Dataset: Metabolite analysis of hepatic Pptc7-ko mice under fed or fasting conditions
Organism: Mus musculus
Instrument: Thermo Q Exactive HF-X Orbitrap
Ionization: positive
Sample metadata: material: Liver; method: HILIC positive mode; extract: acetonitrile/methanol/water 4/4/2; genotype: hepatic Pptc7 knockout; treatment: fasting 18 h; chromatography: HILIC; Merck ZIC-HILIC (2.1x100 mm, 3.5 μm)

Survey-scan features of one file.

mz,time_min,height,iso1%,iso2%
97.0765,23.14,1.7e6,-,-
114.0664,23.14,1.7e6,-,-
279.1588,23.14,6.9e5,-,-
159.0665,23.14,6.0e5,-,-
173.0821,23.15,5.5e5,-,-
109.0399,23.15,2.7e5,-,-
168.0896,23.15,2.3e5,-,-
166.0610,23.16,2.9e5,-,-
219.1350,23.16,2.2e5,-,-
101.0601,23.17,2.9e5,-,-
68.0501,23.17,2.9e6,8,-
137.0821,23.17,2.2e6,-,-
188.0929,23.17,4.9e5,-,-
69.0454,23.17,4.7e5,-,-
106.0403,23.17,4.3e5,-,-
80.0501,23.17,3.9e5,-,-
187.0976,23.17,2.5e5,-,-
190.1086,23.19,1.0e6,-,-
140.0579,23.19,9.6e5,-,-
109.1014,23.19,3.5e5,-,-
148.0743,23.19,2.7e5,-,-
112.0508,23.20,1.6e6,-,-
113.0348,23.20,2.9e5,-,-
126.0789,23.20,2.2e5,-,-
92.0374,23.21,1.2e6,8,-
95.0860,23.21,4.1e5,-,-
167.1058,23.21,2.4e5,-,-
147.0790,23.21,2.5e6,-,-
100.0397,23.21,2.3e6,-,-
137.0820,23.21,1.8e6,-,-
96.0687,23.21,1.8e6,-,-
152.1055,23.21,9.1e5,-,-
152.0454,23.21,7.0e5,-,-
391.2838,23.21,4.4e5,-,-
163.0740,23.21,2.4e5,-,-
181.1082,23.22,7.8e5,-,-
136.0760,23.22,2.5e5,-,-
99.0794,23.24,1.7e6,-,-
112.0634,23.25,2.3e6,-,-
138.0660,23.25,1.3e6,-,-
